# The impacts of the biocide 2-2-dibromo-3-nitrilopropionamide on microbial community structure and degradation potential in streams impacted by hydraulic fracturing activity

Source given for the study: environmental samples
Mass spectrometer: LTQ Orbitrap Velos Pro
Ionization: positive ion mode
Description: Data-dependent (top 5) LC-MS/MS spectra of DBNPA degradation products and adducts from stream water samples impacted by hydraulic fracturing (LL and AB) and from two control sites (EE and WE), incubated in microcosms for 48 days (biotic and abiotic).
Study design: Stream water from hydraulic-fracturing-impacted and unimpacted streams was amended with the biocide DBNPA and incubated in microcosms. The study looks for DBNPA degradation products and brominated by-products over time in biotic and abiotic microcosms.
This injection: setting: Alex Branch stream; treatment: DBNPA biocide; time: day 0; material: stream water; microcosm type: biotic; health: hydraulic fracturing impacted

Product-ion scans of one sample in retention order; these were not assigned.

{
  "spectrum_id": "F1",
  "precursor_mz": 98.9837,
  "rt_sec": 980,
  "Mz": [71.0492, 72.0443, 78.9970, 80.9927, 81.0446, 81.0699],
  "rel": [75, 40, 43, 999, 31, 111]
}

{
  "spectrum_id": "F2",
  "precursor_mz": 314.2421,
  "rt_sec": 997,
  "Mz": [120.0236, 138.0342, 215.0687, 233.0795, 252.8281, 268.0511, 268.0876, 269.1496, 270.8390, 270.9896, 295.9843, 296.9074, 296.9689, 303.8846],
  "rel": [999, 37, 32, 343, 233, 31, 35, 54, 149, 38, 52, 77, 119, 64]
}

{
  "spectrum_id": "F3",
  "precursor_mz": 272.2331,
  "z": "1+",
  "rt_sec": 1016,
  "Mz": [120.0236, 189.9322, 190.9399, 227.1389, 229.0531, 243.9969, 248.8910, 253.8969, 253.9812, 254.1865, 254.8477, 254.8756, 254.9874, 255.1704],
  "rel": [999, 61, 126, 98, 78, 248, 82, 177, 188, 202, 59, 73, 63, 985]
}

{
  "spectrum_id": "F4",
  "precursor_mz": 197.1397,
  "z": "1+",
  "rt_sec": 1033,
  "Mz": [120.0237, 138.9638, 140.9527, 153.9114, 156.9748, 158.9635, 169.9068, 171.9219, 178.9094, 178.9513, 179.1180, 179.9153, 181.9176, 185.9013],
  "rel": [999, 144, 64, 248, 100, 57, 65, 298, 145, 167, 120, 55, 204, 246]
}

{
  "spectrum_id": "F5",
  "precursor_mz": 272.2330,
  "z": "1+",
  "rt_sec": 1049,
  "Mz": [120.0237, 128.1433, 138.0343, 190.9402, 226.9278, 243.9970, 248.8925, 253.8636, 253.8965, 253.9812, 254.1775, 254.8476, 254.9872, 255.1704],
  "rel": [925, 79, 44, 109, 111, 202, 104, 54, 178, 137, 50, 56, 62, 999]
}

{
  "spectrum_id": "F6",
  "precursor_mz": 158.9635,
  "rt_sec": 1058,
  "Mz": [96.9610, 101.0548, 106.9920, 114.0914, 114.9715, 116.9764, 120.0237, 124.9672, 128.9509, 140.1071, 140.9529, 141.1105, 142.1227, 158.9635],
  "rel": [432, 413, 322, 139, 143, 255, 816, 57, 93, 271, 999, 74, 111, 957]
}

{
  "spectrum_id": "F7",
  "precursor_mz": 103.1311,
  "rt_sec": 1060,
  "Mz": [58.0647, 74.0964, 81.1076, 83.0994, 92.0686, 97.9243, 101.0548, 103.1312],
  "rel": [568, 302, 171, 196, 189, 186, 365, 999]
}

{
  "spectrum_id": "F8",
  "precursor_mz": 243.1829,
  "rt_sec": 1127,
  "Mz": [123.1169, 173.1230, 193.1385, 196.9535, 197.9614, 215.1517, 226.1439],
  "rel": [29, 108, 999, 44, 22, 185, 37]
}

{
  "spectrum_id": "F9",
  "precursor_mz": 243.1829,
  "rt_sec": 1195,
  "Mz": [123.1168, 173.1229, 181.9300, 193.1385, 196.9535, 197.9613, 215.1517, 225.1596, 226.1439, 227.9355],
  "rel": [26, 102, 28, 999, 82, 66, 169, 44, 74, 28]
}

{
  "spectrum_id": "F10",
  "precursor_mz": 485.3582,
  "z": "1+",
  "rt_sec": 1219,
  "Mz": [120.0234, 184.1696, 185.1730, 302.1961, 303.1996, 343.3069, 386.2727, 424.3056, 425.3091, 468.3539],
  "rel": [26, 103, 41, 999, 743, 25, 29, 177, 260, 41]
}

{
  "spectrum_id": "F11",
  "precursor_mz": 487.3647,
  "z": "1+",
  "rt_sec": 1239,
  "Mz": [120.0237, 184.1696, 185.1729, 302.1961, 303.1997, 304.2017, 343.3066, 424.3043, 425.3093, 426.3118, 468.3527, 469.3378],
  "rel": [23, 80, 57, 473, 999, 686, 40, 28, 212, 339, 29, 320]
}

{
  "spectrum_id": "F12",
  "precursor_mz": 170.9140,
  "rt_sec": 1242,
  "Mz": [50.9062, 58.9476, 78.0808, 80.0617, 81.8869, 120.0236, 136.0059, 152.9034, 159.1518, 170.9140],
  "rel": [39, 36, 41, 38, 42, 330, 134, 116, 40, 999]
}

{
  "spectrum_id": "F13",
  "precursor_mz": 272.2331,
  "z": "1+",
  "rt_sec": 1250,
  "Mz": [72.0793, 74.0130, 87.8822, 120.0238, 124.9451, 128.1434, 141.0506, 163.1388, 180.2082, 199.2180, 201.7731, 226.9276, 226.9864, 255.1703],
  "rel": [58, 57, 53, 243, 63, 215, 65, 59, 56, 87, 63, 339, 67, 999]
}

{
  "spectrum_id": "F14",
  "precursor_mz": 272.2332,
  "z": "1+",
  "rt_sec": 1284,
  "Mz": [110.9799, 120.0237, 128.1436, 140.8314, 190.9396, 200.8004, 226.9277, 228.9239, 229.0554, 243.9986, 244.9385, 248.8930, 255.1703, 255.9629],
  "rel": [50, 325, 157, 47, 84, 54, 268, 52, 54, 65, 112, 70, 999, 62]
}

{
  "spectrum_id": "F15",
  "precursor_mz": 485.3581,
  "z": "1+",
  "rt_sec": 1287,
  "Mz": [184.1696, 185.1730, 302.1962, 303.1997, 424.3056, 425.3092, 468.3523],
  "rel": [98, 34, 999, 802, 144, 271, 29]
}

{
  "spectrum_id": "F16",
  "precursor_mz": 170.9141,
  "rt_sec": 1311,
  "Mz": [51.9042, 58.0181, 61.8991, 100.9182, 112.0841, 120.0237, 136.0058, 145.1154, 152.9033, 155.9674, 155.9722, 158.0365, 167.9144, 170.9141],
  "rel": [31, 29, 31, 34, 33, 313, 64, 33, 122, 29, 31, 31, 29, 999]
}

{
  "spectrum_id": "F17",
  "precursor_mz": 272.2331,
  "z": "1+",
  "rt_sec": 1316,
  "Mz": [82.0233, 114.1008, 120.0237, 128.1432, 131.9257, 136.0061, 225.9350, 226.9278, 229.0945, 253.8958, 254.1449, 254.9300, 255.1703, 255.2072],
  "rel": [65, 61, 452, 160, 69, 88, 70, 379, 68, 95, 72, 67, 999, 81]
}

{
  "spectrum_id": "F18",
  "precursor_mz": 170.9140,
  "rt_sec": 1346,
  "Mz": [82.0148, 92.0149, 108.9780, 109.0347, 120.0235, 122.8797, 122.8860, 135.8390, 136.0057, 149.0118, 152.9035, 153.0916, 170.9140],
  "rel": [43, 44, 49, 50, 224, 42, 47, 49, 52, 47, 155, 75, 999]
}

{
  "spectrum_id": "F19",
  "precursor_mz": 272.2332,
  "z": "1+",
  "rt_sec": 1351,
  "Mz": [71.0374, 89.0959, 120.0235, 136.0057, 174.0822, 190.9398, 190.9937, 192.9923, 225.1918, 226.9278, 240.1232, 248.8928, 254.9314, 255.1704],
  "rel": [67, 66, 407, 92, 72, 138, 91, 67, 68, 420, 83, 95, 118, 999]
}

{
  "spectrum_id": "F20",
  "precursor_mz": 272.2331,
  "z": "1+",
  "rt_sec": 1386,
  "Mz": [70.0781, 120.0236, 128.1434, 178.2021, 226.9280, 233.8780, 241.8545, 241.9414, 253.8992, 254.9314, 255.1703, 257.1496, 258.1507, 270.1640],
  "rel": [64, 385, 131, 78, 435, 61, 72, 71, 89, 114, 999, 69, 70, 66]
}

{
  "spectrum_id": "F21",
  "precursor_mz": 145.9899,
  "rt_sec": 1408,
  "Mz": [55.0430, 89.9638, 99.9843, 100.9921, 110.1181, 117.9586, 117.9950, 118.0188, 120.0236, 128.1185, 129.0236, 129.1023, 136.0057, 140.1379],
  "rel": [27, 41, 52, 45, 28, 74, 999, 128, 117, 51, 100, 365, 105, 27]
}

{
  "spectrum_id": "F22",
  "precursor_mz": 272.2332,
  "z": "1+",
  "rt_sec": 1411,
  "Mz": [120.0237, 136.0055, 228.1234, 229.0959, 229.9811, 230.9887, 244.9917, 245.9260, 254.9325, 255.1338, 255.1739, 255.9122, 256.0600, 256.1736],
  "rel": [321, 136, 78, 249, 999, 417, 85, 73, 100, 228, 120, 227, 98, 205]
}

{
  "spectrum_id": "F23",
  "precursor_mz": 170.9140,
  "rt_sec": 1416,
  "Mz": [51.9405, 53.0034, 58.9616, 61.9869, 117.9954, 120.0236, 126.9950, 129.0384, 132.9871, 136.0055, 152.9035, 170.9141],
  "rel": [31, 31, 34, 35, 44, 235, 38, 38, 33, 121, 166, 999]
}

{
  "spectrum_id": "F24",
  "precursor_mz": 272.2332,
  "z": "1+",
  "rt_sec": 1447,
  "Mz": [117.1383, 120.0238, 136.0055, 223.1443, 229.0956, 229.9811, 230.9888, 241.1549, 254.9312, 255.1339, 255.1703, 255.9122, 256.1548, 256.1740],
  "rel": [118, 242, 98, 224, 162, 162, 81, 161, 100, 159, 999, 103, 331, 137]
}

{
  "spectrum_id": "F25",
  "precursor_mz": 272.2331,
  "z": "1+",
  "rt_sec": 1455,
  "Mz": [92.0832, 120.0236, 128.1435, 136.0059, 184.1076, 189.9542, 190.9404, 194.1417, 226.9278, 242.2345, 255.1703, 256.1551],
  "rel": [50, 323, 116, 62, 56, 52, 93, 50, 333, 64, 999, 67]
}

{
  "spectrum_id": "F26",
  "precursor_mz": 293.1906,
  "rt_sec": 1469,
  "Mz": [193.1385, 202.1075, 223.1309, 234.1777, 243.1466, 265.1597, 274.9310],
  "rel": [85, 95, 120, 38, 999, 170, 60]
}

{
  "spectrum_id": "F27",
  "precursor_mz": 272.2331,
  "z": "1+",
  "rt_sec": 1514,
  "Mz": [100.0753, 120.0237, 136.0054, 192.9926, 228.1223, 229.0964, 230.1182, 245.9259, 254.9307, 255.1334, 255.1702, 255.9120, 256.1736, 257.9173],
  "rel": [62, 316, 146, 54, 68, 179, 54, 98, 148, 173, 999, 100, 174, 78]
}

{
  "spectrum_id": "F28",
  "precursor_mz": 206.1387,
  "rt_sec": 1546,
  "Mz": [100.1119, 120.0236, 136.0055, 172.1570, 178.1224, 185.2022, 188.9055, 198.1774],
  "rel": [23, 46, 33, 999, 40, 22, 22, 30]
}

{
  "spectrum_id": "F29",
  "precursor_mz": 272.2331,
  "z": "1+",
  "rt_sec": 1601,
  "Mz": [100.0757, 114.1278, 120.0236, 136.0058, 200.0916, 223.1804, 228.1229, 229.0961, 237.1240, 254.9304, 255.1334, 255.1702, 256.1191, 256.1538],
  "rel": [25, 86, 112, 31, 34, 41, 85, 30, 22, 24, 123, 999, 38, 87]
}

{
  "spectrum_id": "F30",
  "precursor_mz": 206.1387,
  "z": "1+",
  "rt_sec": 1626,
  "Mz": [94.0643, 120.0235, 136.0056, 137.0958, 160.9895, 165.9120, 167.0578, 172.1570, 173.1595, 188.9884, 189.1283, 189.1638, 196.9199, 198.1769],
  "rel": [67, 225, 132, 99, 74, 222, 114, 999, 67, 72, 63, 476, 279, 170]
}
